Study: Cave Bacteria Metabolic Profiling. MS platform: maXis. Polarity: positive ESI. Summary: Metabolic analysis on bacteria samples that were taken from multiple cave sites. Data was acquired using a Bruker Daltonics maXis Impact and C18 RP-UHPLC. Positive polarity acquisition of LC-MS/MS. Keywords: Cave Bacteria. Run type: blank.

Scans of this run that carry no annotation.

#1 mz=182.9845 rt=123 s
BIG PEAKS, >30% | 97.969,113.964,118.943
MID-SIZE PEAKS, 5-30% | 48.896,80.949,81.045,98.963,99.970,100.904,100.931,101.943,107.045,112.956,114.971,115.886,116.062,117.006,119.944,123.895,126.052,126.099,126.967,131.974,136.953,138.967,157.018,159.971,171.901

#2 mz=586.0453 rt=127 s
BIG PEAKS, >30% | 558.014,586.048
MID-SIZE PEAKS, 5-30% | 84.050,105.035,123.115,145.997,198.967,229.030,250.974,276.854,327.859,337.182,350.003,351.016,405.257,411.967,413.978,416.961,419.221,445.958,450.950,455.981,475.987,477.994,479.105,488.804,559.016,560.009

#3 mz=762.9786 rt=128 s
BIG PEAKS, >30% | 602.024,678.969,695.972,721.948,739.959
MID-SIZE PEAKS, 5-30% | 139.052,141.115,289.945,309.949,419.893,503.887,538.820,540.035,555.053,575.821,591.804,602.115,603.028,675.946,677.955,679.012,685.492,693.975,696.972,719.966,722.961,740.950,741.971

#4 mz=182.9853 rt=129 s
BIG PEAKS, >30% | 97.969,113.963
MID-SIZE PEAKS, 5-30% | 84.962,91.905,95.084,95.974,96.973,97.992,98.971,99.948,100.936,108.951,110.979,114.969,115.053,115.985,116.972,118.943,126.968,127.056,128.939,128.975,136.123,138.958,158.911,169.033,169.056,169.077

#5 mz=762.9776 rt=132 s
BIG PEAKS, >30% | 540.003,677.962,695.970,721.955,722.954,739.960
MID-SIZE PEAKS, 5-30% | 157.951,256.929,378.976,416.969,447.937,465.907,502.008,502.035,504.038,510.701,513.539,524.293,592.138,602.018,622.022,644.019,675.967,678.976,696.973,697.985,715.408,737.959

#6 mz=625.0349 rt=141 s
BIG PEAKS, >30% | 622.028
MID-SIZE PEAKS, 5-30% | 477.988,540.005,623.030
SMALL PEAKS, <5% | 393.970,541.007,558.015

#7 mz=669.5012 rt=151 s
BIG PEAKS, >30% | 622.027
MID-SIZE PEAKS, 5-30% | 187.001,248.991,269.023,269.985,285.004,309.145,310.874,313.216,318.803,334.821,397.960,405.778,407.397,460.460,462.813,477.983,481.562,540.004,541.015,584.165,602.018,623.032,624.036
SMALL PEAKS, <5% | 205.956,407.060,573.192,599.713

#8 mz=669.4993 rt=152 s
BIG PEAKS, >30% | 622.027
MID-SIZE PEAKS, 5-30% | 161.001,273.140,309.960,319.865,323.076,336.948,365.147,370.021,373.912,396.965,421.104,458.342,475.984,508.041,540.006,541.009,582.017,602.020,607.997,623.029,624.034
SMALL PEAKS, <5% | 186.965,212.911,359.253,400.084,416.949,627.346

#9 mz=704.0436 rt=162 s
BIG PEAKS, >30% | 644.010
MID-SIZE PEAKS, 5-30% | 117.071,149.134,185.130,211.062,273.005,302.990,341.235,378.237,388.708,396.027,411.814,439.138,478.866,501.841,502.946,507.920,518.932,534.754,551.794,574.691,582.729,602.014,606.082,606.807,645.015,646.018,696.040

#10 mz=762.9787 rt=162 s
BIG PEAKS, >30% | 602.028,677.965,693.975,695.974,721.948,739.957
MID-SIZE PEAKS, 5-30% | 139.021,140.029,143.075,271.061,290.022,342.241,395.818,415.976,449.264,454.330,455.975,473.894,518.010,520.994,623.028,655.940,679.954,696.967,711.479,722.961,736.682,741.973

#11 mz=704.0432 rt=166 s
BIG PEAKS, >30% | 644.012
MID-SIZE PEAKS, 5-30% | 125.992,205.027,306.822,307.034,340.207,344.378,358.202,377.090,378.017,380.463,411.794,446.920,489.178,490.128,507.279,512.810,515.695,521.185,534.896,552.079,582.019,586.411,591.626,592.874,602.025,627.026,645.012

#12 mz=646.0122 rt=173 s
BIG PEAKS, >30% | 644.007
MID-SIZE PEAKS, 5-30% | 186.995,249.895,254.098,291.877,296.935,308.936,310.167,331.219,346.217,353.063,364.763,365.120,374.777,377.024,377.244,390.921,391.216,401.772,412.937,444.524,447.139,478.749,558.003,566.387,599.114,618.007,646.015

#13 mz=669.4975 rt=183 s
BIG PEAKS, >30% | 622.027
MID-SIZE PEAKS, 5-30% | 133.977,146.984,189.010,335.159,344.994,378.017,395.983,413.975,415.959,446.920,454.728,455.983,456.994,460.502,476.003,480.982,502.821,511.761,540.003,541.013,544.112,559.024,562.128,623.030,629.155,656.993,657.513

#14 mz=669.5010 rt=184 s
BIG PEAKS, >30% | 622.024
MID-SIZE PEAKS, 5-30% | 232.978,289.947,290.920,306.230,311.186,332.211,336.956,353.941,373.973,376.773,380.855,384.892,385.981,403.131,441.035,458.431,469.180,477.992,481.401,522.519,539.998,540.127,543.124,568.205,602.029,623.029,660.003

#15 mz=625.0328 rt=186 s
BIG PEAKS, >30% | 622.028,623.031
MID-SIZE PEAKS, 5-30% | 477.988,540.004
SMALL PEAKS, <5% | 393.970,455.987,475.993,541.007,558.015

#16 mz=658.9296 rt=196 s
BIG PEAKS, >30% | 156.012,392.929
MID-SIZE PEAKS, 5-30% | 92.050,107.057,108.045,140.016,183.958,184.073,267.009,267.040,285.020,287.020,340.987,374.919,374.967,376.911,376.960,394.930,455.932,485.958,487.969,505.067,517.467,602.024,620.517,622.949,623.946,624.956

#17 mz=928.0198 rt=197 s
BIG PEAKS, >30% | 307.002
MID-SIZE PEAKS, 5-30% | 186.908,302.976,307.996,308.999,309.037,310.001,345.016,457.062,458.977,483.956,531.294,538.000,542.421,570.919,571.879,622.014,644.002,644.994,666.279,668.780,711.792,714.882,729.953,735.846,739.825,775.225,837.880

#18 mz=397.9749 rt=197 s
BIG PEAKS, >30% | 115.958
MID-SIZE PEAKS, 5-30% | 108.044,113.967,133.970,134.971,141.007,145.021,154.033,167.052,220.862,244.924,247.933,250.973,271.932,274.966,309.950,311.162,311.942,313.944,315.991,331.956,333.946,337.153,353.954,375.953,376.949,393.966,395.961

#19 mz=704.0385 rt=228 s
BIG PEAKS, >30% | 644.011,645.000
MID-SIZE PEAKS, 5-30% | 87.099,208.933,224.894,296.928,323.104,357.204,366.801,370.013,390.823,393.031,407.136,410.251,437.145,451.736,455.152,478.662,479.967,563.043,582.010,588.039,616.037,622.023,643.562,644.076,647.627,651.239

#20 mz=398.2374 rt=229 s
BIG PEAKS, >30% | 115.959,133.970
MID-SIZE PEAKS, 5-30% | 74.934,82.033,97.992,125.991,127.990,149.960,151.014,165.003,179.023,197.068,212.091,245.941,248.916,248.959,254.931,269.935,270.969,271.932,295.971,305.976,307.970,311.940,312.176,313.939,331.953,353.956

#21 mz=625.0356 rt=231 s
BIG PEAKS, >30% | 622.029,623.031
MID-SIZE PEAKS, 5-30% | 477.988,540.005
SMALL PEAKS, <5% | 393.970,455.986,475.992,558.016

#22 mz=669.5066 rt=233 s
BIG PEAKS, >30% | 622.027
MID-SIZE PEAKS, 5-30% | 210.966,219.054,276.131,283.224,302.146,313.206,316.903,331.241,387.224,393.326,404.970,458.977,459.160,490.198,491.731,492.900,497.881,519.974,527.251,540.005,540.894,558.039,563.222,582.011,602.020,622.106,623.029

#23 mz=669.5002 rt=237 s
BIG PEAKS, >30% | 622.028
MID-SIZE PEAKS, 5-30% | 200.143,315.193,317.200,328.176,333.665,339.115,341.018,342.234,349.178,371.242,373.217,388.915,391.066,393.314,399.909,404.869,410.951,414.983,436.954,455.993,478.966,518.778,540.011,569.234,599.177,602.024,623.035

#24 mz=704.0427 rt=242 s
BIG PEAKS, >30% | 644.008
MID-SIZE PEAKS, 5-30% | 158.962,161.006,204.890,209.954,222.881,233.157,249.182,287.118,303.025,310.899,322.744,341.176,383.209,385.943,445.392,447.017,509.193,517.109,535.039,539.998,542.884,543.051,551.897,581.035,604.742,618.907,645.011

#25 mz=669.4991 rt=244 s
BIG PEAKS, >30% | 622.030
MID-SIZE PEAKS, 5-30% | 158.957,169.129,180.895,212.010,277.907,298.986,309.184,313.206,316.901,327.215,358.210,364.862,386.876,403.978,411.105,413.987,414.902,471.966,496.955,540.002,541.017,544.701,570.762,585.242,623.027,625.168,632.531

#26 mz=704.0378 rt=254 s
BIG PEAKS, >30% | 644.008
MID-SIZE PEAKS, 5-30% | 83.020,167.021,194.950,225.040,337.153,344.872,373.113,457.836,464.928,477.962,483.973,529.801,534.855,538.013,549.816,554.201,577.449,603.035,603.902,614.116,618.121,622.025,640.062,644.101,645.020,649.206,665.279

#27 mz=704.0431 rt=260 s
BIG PEAKS, >30% | 644.009
MID-SIZE PEAKS, 5-30% | 135.006,169.092,185.081,261.910,337.109,366.888,375.216,377.240,382.074,397.187,402.027,404.921,429.103,495.047,509.677,531.518,551.117,554.786,556.956,583.075,601.179,603.008,616.930,622.031,644.268,645.006,646.015

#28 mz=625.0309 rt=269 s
BIG PEAKS, >30% | 622.028,623.031
MID-SIZE PEAKS, 5-30% | 477.987,540.005
SMALL PEAKS, <5% | 393.971,413.975,455.987,475.992,541.007,558.015

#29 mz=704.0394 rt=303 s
BIG PEAKS, >30% | 644.008
MID-SIZE PEAKS, 5-30% | 80.949,117.999,127.083,137.137,217.120,219.095,289.129,333.005,391.208,393.981,403.898,419.922,435.456,450.765,458.934,464.782,472.761,491.110,523.102,553.748,605.001,630.912,637.610,642.005,643.804,645.009,655.075

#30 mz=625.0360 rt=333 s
BIG PEAKS, >30% | 622.029,623.031
MID-SIZE PEAKS, 5-30% | 477.988,540.005
SMALL PEAKS, <5% | 393.970,455.988,475.993,541.008,558.016

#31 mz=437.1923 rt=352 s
BIG PEAKS, >30% | 437.191
MID-SIZE PEAKS, 5-30% | 112.997,118.919,124.986,136.933,157.068,161.092,172.990,176.915,180.906,183.032,236.949,238.859,248.054,280.155,281.191,292.132,295.187,299.864,301.004,314.890,329.189,334.807,341.228,351.050,359.247,391.260,400.101

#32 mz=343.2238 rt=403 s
BIG PEAKS, >30% | 341.209,343.222
MID-SIZE PEAKS, 5-30% | 105.036,105.067,106.084,109.105,138.996,153.129,163.144,169.067,171.117,178.938,185.133,186.140,187.148,201.098,206.195,215.005,224.117,259.283,268.146,276.871,283.264,284.266,285.171,295.201,296.151,300.198

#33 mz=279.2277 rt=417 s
BIG PEAKS, >30% | 149.023
MID-SIZE PEAKS, 5-30% | 91.057,95.082,97.986,105.067,116.965,121.029,135.117,136.960,150.023,154.977,156.933,164.925,171.117,175.156,179.036,181.103,183.080,201.041,209.097,221.104,226.905,231.125,232.093,245.228,248.117,261.123,262.129

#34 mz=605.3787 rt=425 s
BIG PEAKS, >30% | 327.228
MID-SIZE PEAKS, 5-30% | 111.053,301.140,325.215,327.188,328.234,329.209,329.241
SMALL PEAKS, <5% | 149.037,164.936,177.092,222.833,234.863,255.062,287.914,302.143,311.193,314.075,319.940,326.280,327.156,331.183,335.134,360.240,384.105,446.878,519.141,566.104

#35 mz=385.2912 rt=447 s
BIG PEAKS, >30% | 327.226,385.292
MID-SIZE PEAKS, 5-30% | 97.060,117.958,149.139,161.134,170.107,184.946,227.177,277.818,279.796,296.979,299.234,300.173,303.174,313.213,322.191,324.324,325.209,325.324,328.097,328.241,331.136,331.219,332.178,333.270,357.240,359.238

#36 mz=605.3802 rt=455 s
BIG PEAKS, >30% | 327.227
MID-SIZE PEAKS, 5-30% | 95.088,96.921,129.068,242.052,268.977,287.846,301.139,313.201,321.236,322.929,323.198,325.212,328.230,329.236,331.211,332.262,333.259,337.189,343.055,345.216,370.155,371.140,371.207,377.167,479.146,518.751,564.096

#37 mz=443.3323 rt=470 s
BIG PEAKS, >30% | 443.332
MID-SIZE PEAKS, 5-30% | 124.939,173.097,173.133,179.071,181.050,194.033,273.068,322.259,323.229,325.202,325.317,327.230,338.212,339.702,344.242,359.264,365.132,397.235,441.277,441.309
SMALL PEAKS, <5% | 135.001,143.103,201.050,315.197,327.187,341.235,360.245

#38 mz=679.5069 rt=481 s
BIG PEAKS, >30% | 351.249
MID-SIZE PEAKS, 5-30% | 305.247,352.252
SMALL PEAKS, <5% | 349.235,349.270,350.241,350.270,353.258

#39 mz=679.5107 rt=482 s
BIG PEAKS, >30% | 351.249
MID-SIZE PEAKS, 5-30% | 305.245,352.253
SMALL PEAKS, <5% | 349.272,350.270

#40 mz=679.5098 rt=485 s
BIG PEAKS, >30% | 351.250
MID-SIZE PEAKS, 5-30% | 305.245,349.236,352.254,353.264
SMALL PEAKS, <5% | 350.270

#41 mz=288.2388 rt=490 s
BIG PEAKS, >30% | 83.049,91.053,93.069,108.056,109.101,133.100,137.133,147.081,151.113,157.103,159.082,159.114,160.081,163.070,171.117,173.129,177.127,185.131,189.121,191.179,199.145,203.145,231.176,242.250,269.225,270.217,286.226,288.239

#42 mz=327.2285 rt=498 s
BIG PEAKS, >30% | 327.229
MID-SIZE PEAKS, 5-30% | 91.057,109.097,125.073,138.032,143.006,149.131,152.140,158.979,159.052,163.172,165.105,169.005,173.157,181.955,209.074,217.885,217.909,223.109,232.118,238.165,238.877,239.138,243.882,244.871,256.254,282.185,325.214

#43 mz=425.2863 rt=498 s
BIG PEAKS, >30% | 425.286
MID-SIZE PEAKS, 5-30% | 82.957,116.989,131.001,152.972,158.997,160.993,174.996,184.994,195.056,261.107,324.323
SMALL PEAKS, <5% | 116.970,139.001,167.011,171.034,173.013,177.013,180.991,182.019,213.024,255.202,255.939,331.217,343.191,377.287,387.236,423.441

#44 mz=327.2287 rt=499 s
BIG PEAKS, >30% | 327.228
MID-SIZE PEAKS, 5-30% | 83.082,88.078,89.060,98.030,105.067,109.101,115.966,123.113,136.082,159.075,165.118,169.002,171.032,205.185,209.192,215.889,220.218,228.891,267.268,280.175,284.142,284.299,286.220,308.175,310.227,325.209,325.269

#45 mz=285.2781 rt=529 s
BIG PEAKS, >30% | 81.071,93.073,105.071,107.088,109.101,115.967,116.973,119.083,121.100,123.079,126.966,129.070,133.102,137.097,137.132,139.125,149.129,151.114,161.132,163.149,171.115,173.131,199.148,200.160,210.885,217.884,220.866,243.180

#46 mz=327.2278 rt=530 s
BIG PEAKS, >30% | 327.229
MID-SIZE PEAKS, 5-30% | 77.041,81.070,83.084,85.101,88.079,93.073,111.118,124.085,166.995,169.077,171.076,173.131,192.878,201.005,217.161,220.876,227.093,228.903,230.871,233.227,235.903,237.892,243.014,249.003,251.144,256.260,325.213

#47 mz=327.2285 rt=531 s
BIG PEAKS, >30% | 327.227
MID-SIZE PEAKS, 5-30% | 84.092,85.101,100.956,108.088,109.101,118.967,121.068,122.103,123.086,135.056,137.134,149.136,163.106,199.121,217.883,225.133,228.071,228.107,233.030,238.880,243.886,248.900,251.043,281.144,283.208,284.292,325.212

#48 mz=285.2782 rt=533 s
BIG PEAKS, >30% | 93.071,105.070,107.084,115.965,121.100,123.115,137.132,143.089,149.133,157.099,159.115,161.096,161.133,171.133,173.132,175.107,189.127,192.872,194.871,210.882,213.164,220.870,224.161,228.899,233.901,246.226,268.205,269.223

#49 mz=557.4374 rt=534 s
BIG PEAKS, >30% | 557.437
MID-SIZE PEAKS, 5-30% | 112.054
SMALL PEAKS, <5% | 89.058,118.073,140.071,140.900,162.903,176.019,176.075,203.028,244.890,250.194,279.198,281.154,287.162,290.249,298.976,301.143,311.309,351.247,353.160,357.233,358.899,378.972,399.242,427.051,507.660,554.286

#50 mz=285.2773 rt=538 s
BIG PEAKS, >30% | 88.079,109.101,135.077,135.115,141.066,145.099,147.113,157.096,161.098,161.131,173.026,173.134,192.874,194.869,195.867,201.126,201.168,203.143,212.883,215.889,220.868,220.909,227.180,230.872,232.869,233.902,245.229,269.224

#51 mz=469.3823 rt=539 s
BIG PEAKS, >30% | 469.383
MID-SIZE PEAKS, 5-30% | 167.034,181.167,183.031,219.991,353.269,406.098,466.544
SMALL PEAKS, <5% | 125.092,186.979,200.028,217.061,240.098,252.074,274.933,287.174,308.143,312.004,327.219,332.175,333.124,343.235,346.839,349.204,361.298,407.373,413.268,467.534
